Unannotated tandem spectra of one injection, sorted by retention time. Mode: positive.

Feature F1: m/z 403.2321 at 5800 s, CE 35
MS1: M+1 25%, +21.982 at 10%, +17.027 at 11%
MAJOR (over 10%): 361.190	328.999	152.991. MINOR (up to 10%): 359.296	272.945	268.886	212.913.

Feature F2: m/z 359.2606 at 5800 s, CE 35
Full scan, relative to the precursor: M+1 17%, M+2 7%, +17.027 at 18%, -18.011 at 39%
MAJOR (over 10%): 341.262	265.287	251.225. MINOR (up to 10%): 315.281	233.252.

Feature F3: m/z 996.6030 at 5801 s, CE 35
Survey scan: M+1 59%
MAJOR (over 10%): 980.307	979.323	876.380	875.414	477.213. MINOR (up to 10%): 951.185	936.500	935.598	891.603	865.990	848.655	832.758	831.548	785.459	771.329	759.396	741.892	699.380	679.221	654.095	621.518	608.446	605.525	484.978	476.185	463.296	445.082	437.391	419.228	415.255	401.294	397.233	373.147	330.271.

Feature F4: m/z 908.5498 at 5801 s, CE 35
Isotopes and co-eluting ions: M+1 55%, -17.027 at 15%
MAJOR (over 10%): 892.383	891.323	788.269	787.268. MINOR (up to 10%): 848.439	828.084	716.205	700.357	699.072	640.181	637.564	617.349	612.275	596.641	595.237	533.491	530.417	507.111	495.506	479.471	478.582	477.322	463.062	441.277	374.332	353.410	330.258	329.228	311.311	309.113	257.294.

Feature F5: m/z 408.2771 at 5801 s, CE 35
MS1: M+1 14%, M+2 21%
MAJOR (over 10%): 391.016	390.180	373.163	372.073	362.669	355.317	311.366	245.249	243.809	179.121	140.906	125.132. MINOR (up to 10%): 376.307	371.116	357.208	341.273	262.907	251.990	211.959	183.217.

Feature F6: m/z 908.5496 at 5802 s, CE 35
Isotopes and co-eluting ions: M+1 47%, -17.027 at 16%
MAJOR (over 10%): 892.476	891.480	788.493	787.446. MINOR (up to 10%): 848.199	847.458	804.420	759.967	743.421	742.110	700.102	698.244	689.880	672.557	654.048	627.659	597.717	550.180	478.219	477.247	397.237	374.340	353.216	329.264	327.236	309.079.

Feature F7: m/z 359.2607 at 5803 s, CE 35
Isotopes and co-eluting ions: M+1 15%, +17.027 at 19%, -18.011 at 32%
MAJOR (over 10%): 341.321	265.300	251.237. MINOR (up to 10%): 323.251	315.292	247.278.

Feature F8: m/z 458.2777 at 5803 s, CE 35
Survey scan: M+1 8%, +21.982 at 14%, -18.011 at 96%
MAJOR (over 10%): 441.195	440.048. MINOR (up to 10%): 422.714	421.511	416.907	411.841	400.304	372.321	348.997	348.160	327.030	303.067	224.887	203.079.

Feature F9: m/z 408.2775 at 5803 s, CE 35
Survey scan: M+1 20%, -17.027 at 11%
MAJOR (over 10%): 391.379	390.286	380.845	377.261	373.225	367.367	358.937	341.403	325.241	323.221	279.347	246.100	222.920	193.148	175.050	157.026	144.090. MINOR (up to 10%): 362.652	304.197	287.091	281.150	264.288	140.951	126.955.

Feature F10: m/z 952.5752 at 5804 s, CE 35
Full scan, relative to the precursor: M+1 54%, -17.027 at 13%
MAJOR (over 10%): 935.326	831.415	477.224. MINOR (up to 10%): 936.305	891.060	847.613	829.302	785.240	759.388	727.257	697.955	696.982	683.297	639.382	637.133	593.574	567.360	520.998	505.248	463.273	415.434	373.286	329.290	327.207	313.006.

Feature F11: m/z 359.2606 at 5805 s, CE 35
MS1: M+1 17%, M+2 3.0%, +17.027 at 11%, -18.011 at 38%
MAJOR (over 10%): 341.333	265.227	251.194. MINOR (up to 10%): 247.305.

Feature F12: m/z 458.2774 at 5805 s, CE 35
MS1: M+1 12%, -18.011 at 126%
MAJOR (over 10%): 441.253	440.013	409.282. MINOR (up to 10%): 426.954	416.776	412.676	407.406	391.250	381.345	334.870.

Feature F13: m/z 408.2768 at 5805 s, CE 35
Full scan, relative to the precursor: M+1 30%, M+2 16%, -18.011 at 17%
MAJOR (over 10%): 390.969	390.119	377.254	373.344	362.982	358.956	354.902	344.862	340.830	287.003	265.331	256.131	208.919. MINOR (up to 10%): 406.026	392.394	375.441	366.880	349.893	337.990	323.209	319.041	312.182	311.199	308.872	305.307	289.201	273.022	253.183	248.873	247.166	229.167	207.919	207.216	134.951	122.935	118.986.

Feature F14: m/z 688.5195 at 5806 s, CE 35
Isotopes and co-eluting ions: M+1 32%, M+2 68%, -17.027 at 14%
MAJOR (over 10%): 671.190	669.778	567.282	513.105	455.056	415.423	410.268	397.424	265.277	220.849. MINOR (up to 10%): 654.872	653.168	652.318	639.360	624.266	598.787	597.247	568.432	565.311	562.951	553.244	552.048	536.151	507.201	503.382	451.180	442.489	435.486	427.321	353.437	343.867	309.383	281.131	263.118	257.060	230.879.

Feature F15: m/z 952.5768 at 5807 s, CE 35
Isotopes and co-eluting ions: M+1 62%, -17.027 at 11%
MAJOR (over 10%): 935.335	831.450	477.300	329.184. MINOR (up to 10%): 891.522	803.407	787.423	759.661	727.350	697.402	696.305	595.432	487.413	459.443	397.322	371.413	364.078	357.347	353.120	327.262	313.209	311.202.

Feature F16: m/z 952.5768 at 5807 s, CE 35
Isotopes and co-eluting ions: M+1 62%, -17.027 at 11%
MAJOR (over 10%): 937.024	936.367	935.456	832.341	549.081	329.233. MINOR (up to 10%): 854.708	831.258	830.459	710.071	610.436	533.367	524.134	478.328	443.321	419.014	371.413	352.907	306.378.

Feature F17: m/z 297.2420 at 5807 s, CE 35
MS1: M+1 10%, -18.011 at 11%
MAJOR (over 10%): 279.213	239.162	197.079. MINOR (up to 10%): 261.246	221.129	210.849	138.918	123.036.

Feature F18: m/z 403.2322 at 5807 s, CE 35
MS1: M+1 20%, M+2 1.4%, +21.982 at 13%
MAJOR (over 10%): 386.403	362.213	361.350	355.254	330.033	328.946	152.949. MINOR (up to 10%): 373.035	368.956	344.323	337.291	273.993	269.137	218.200	217.012	135.008.

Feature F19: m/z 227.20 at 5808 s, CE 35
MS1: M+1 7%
MAJOR (over 10%): 209.138	191.206. MINOR (up to 10%): 181.078	170.940	168.879	165.214	156.998	153.137	142.938	128.975.

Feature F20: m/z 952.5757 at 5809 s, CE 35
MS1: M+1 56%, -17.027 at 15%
MAJOR (over 10%): 935.356	831.368	727.388	477.263	329.259. MINOR (up to 10%): 891.307	829.289	803.248	787.518	785.259	759.393	743.267	699.304	697.337	611.424	567.154	521.073	485.178	479.113	463.312	419.068	373.153	355.246	353.301	311.137.

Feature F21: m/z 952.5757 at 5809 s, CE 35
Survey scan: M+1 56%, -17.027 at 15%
MAJOR (over 10%): 936.358	935.516	832.369	831.523. MINOR (up to 10%): 918.075	893.911	851.853	787.776	742.207	628.404	576.532	568.312	567.238	564.839	522.639	521.117	478.214	477.393	462.326	420.448	418.015	359.253	330.243	329.315	327.302	312.375.

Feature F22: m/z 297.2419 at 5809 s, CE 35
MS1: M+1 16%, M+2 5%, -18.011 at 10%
MAJOR (over 10%): 279.155	239.241. MINOR (up to 10%): 261.092	237.270	211.183	196.974	139.046.

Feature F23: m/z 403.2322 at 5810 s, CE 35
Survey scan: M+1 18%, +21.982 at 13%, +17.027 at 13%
MAJOR (over 10%): 362.124	329.950	329.173. MINOR (up to 10%): 387.075	386.172	373.146	369.132	355.204	344.314	284.316	273.908	273.131	153.994	152.991.

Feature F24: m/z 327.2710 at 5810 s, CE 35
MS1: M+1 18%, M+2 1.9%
MAJOR (over 10%): 310.278. MINOR (up to 10%): 300.001	297.226	282.212	250.164	227.987	213.850	130.056	128.939.

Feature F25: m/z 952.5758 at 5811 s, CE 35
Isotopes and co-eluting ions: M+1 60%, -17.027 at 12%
MAJOR (over 10%): 936.448	935.268	832.386	831.324	477.331. MINOR (up to 10%): 918.555	892.412	803.462	787.470	760.671	727.419	700.283	699.495	657.815	611.282	592.917	522.228	478.219	415.498	396.810	373.218	371.065	330.210	329.314	327.197	315.154.

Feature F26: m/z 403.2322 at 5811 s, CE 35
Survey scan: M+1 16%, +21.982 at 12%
MAJOR (over 10%): 355.073	329.898	328.826	273.841. MINOR (up to 10%): 386.985	373.421	362.199	361.179	347.374	337.328	323.194	272.756	270.294	268.846.

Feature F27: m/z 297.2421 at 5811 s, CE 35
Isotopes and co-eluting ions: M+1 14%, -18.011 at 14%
MAJOR (over 10%): 279.170	239.235	196.985. MINOR (up to 10%): 261.244	253.274	220.988	139.009.

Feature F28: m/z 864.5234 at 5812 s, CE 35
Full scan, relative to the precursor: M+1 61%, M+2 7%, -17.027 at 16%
MAJOR (over 10%): 847.312	743.276. MINOR (up to 10%): 829.097	827.010	803.220	801.809	715.025	699.490	697.135	653.128	639.410	637.336	551.538	529.265	521.102	477.412	441.154	416.857	397.075	353.056	329.275	311.359	300.884.

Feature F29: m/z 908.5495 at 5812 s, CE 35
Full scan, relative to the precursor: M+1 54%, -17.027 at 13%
MAJOR (over 10%): 893.427	892.256	789.425	788.159	726.287	701.307	568.421	522.093	419.356	353.253	339.167	329.754. MINOR (up to 10%): 874.032	853.063	805.169	780.741	760.350	745.319	736.197	717.459	699.593	690.757	690.043	684.406	683.402	655.810	551.491	490.471	478.259	462.272	396.887	375.082	354.118	283.183.

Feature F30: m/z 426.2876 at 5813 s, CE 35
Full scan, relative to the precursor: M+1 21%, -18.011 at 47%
MAJOR (over 10%): 417.656	408.940	408.165	407.430	399.184	390.283	379.232	375.403	366.407	365.359	353.171	327.377	309.144	225.158. MINOR (up to 10%): 393.148	390.982	384.167	378.441	370.369	368.322	367.068	345.304	339.141	310.198	301.314	281.310	270.207	265.268	263.161	226.021	217.879	202.202	173.143	168.952	150.895	147.155.

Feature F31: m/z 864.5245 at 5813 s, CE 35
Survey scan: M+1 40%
MAJOR (over 10%): 847.488	846.854	743.283. MINOR (up to 10%): 783.783	759.468	699.273	677.655	655.300	653.131	648.393	639.423	521.074	477.274	441.155	417.019	373.381	339.384	329.353	315.285	309.156	265.030.

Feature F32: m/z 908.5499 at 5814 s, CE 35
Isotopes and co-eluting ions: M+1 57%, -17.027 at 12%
MAJOR (over 10%): 893.491	892.565	848.029	789.276	788.237	757.377	477.062	374.250. MINOR (up to 10%): 848.768	805.503	761.439	744.734	701.607	698.491	685.354	684.425	656.383	653.270	615.474	552.412	549.025	524.174	506.146	504.472	490.087	485.952	443.293	433.386	416.331	401.492	372.732	358.175	331.219	314.375	311.121	297.156.

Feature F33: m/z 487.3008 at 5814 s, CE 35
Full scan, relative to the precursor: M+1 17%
MAJOR (over 10%): 470.319	469.137	468.480	449.441	446.284	441.080	437.198	431.410	423.216	403.225	375.079	313.918	229.181	226.091	192.905	177.099.

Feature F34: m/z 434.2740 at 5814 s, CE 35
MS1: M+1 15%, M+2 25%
MAJOR (over 10%): 403.054	328.886.

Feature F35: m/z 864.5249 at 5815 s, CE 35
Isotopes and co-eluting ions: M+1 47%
MAJOR (over 10%): 847.393	743.245	329.264. MINOR (up to 10%): 803.307	759.120	741.413	715.504	699.362	697.292	639.239	611.449	504.610	478.941	477.424	476.699	463.211	419.099	373.221	311.339.

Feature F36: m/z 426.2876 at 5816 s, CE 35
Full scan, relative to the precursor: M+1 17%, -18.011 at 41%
MAJOR (over 10%): 408.134	380.341	366.245	357.312	339.125	283.257	281.280	265.264	195.065	135.171. MINOR (up to 10%): 396.346	390.973	385.066	378.362	370.313	367.086	361.938	311.030	309.016	294.782	260.182	253.066	241.166	239.193	237.127	229.833	223.077	172.801	133.113.

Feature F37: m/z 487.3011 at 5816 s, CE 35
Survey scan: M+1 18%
MAJOR (over 10%): 478.315	470.532	469.519	468.768	458.959	451.292	445.765	444.393	442.134	441.134	440.438	438.359	434.126	431.476	427.386	411.374	403.159	402.438	401.356	367.111	360.177	337.174	255.233. MINOR (up to 10%): 452.051	432.147	419.247	413.018	399.019	373.355	345.344	341.704	328.879	327.238	271.987	265.331	235.089.

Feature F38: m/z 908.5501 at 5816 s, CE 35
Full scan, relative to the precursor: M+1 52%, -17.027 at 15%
MAJOR (over 10%): 893.306	892.371	789.379	788.287. MINOR (up to 10%): 874.299	797.154	787.360	745.138	701.487	700.221	698.341	685.274	684.184	656.524	655.269	569.571	524.389	523.079	522.150	521.312	480.244	479.268	478.126	441.957	377.130	374.804	373.220	353.735	329.891	329.280	284.304.

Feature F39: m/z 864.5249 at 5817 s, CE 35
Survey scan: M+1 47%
MAJOR (over 10%): 848.419	847.283	744.224	743.131. MINOR (up to 10%): 804.047	715.029	700.460	699.467	697.967	657.688	656.095	640.423	639.592	567.476	551.534	547.981	523.636	521.321	479.204	477.333	463.439	460.818	459.274	433.097	397.412	373.298	359.957	355.294	329.108	311.216	250.106.

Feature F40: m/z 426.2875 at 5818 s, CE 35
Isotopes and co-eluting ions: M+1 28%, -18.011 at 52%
MAJOR (over 10%): 408.795	408.191	394.242	390.776	380.308	366.348	365.336	357.297	346.334	328.198	313.204	305.894	268.167	201.104	132.944. MINOR (up to 10%): 396.318	156.020.

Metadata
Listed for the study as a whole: food metagenome, blank sample
MS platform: LTQ-FT (Thermo Fisher Scientific)
Sample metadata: organism: food metagenome; food: Yogurt
Study: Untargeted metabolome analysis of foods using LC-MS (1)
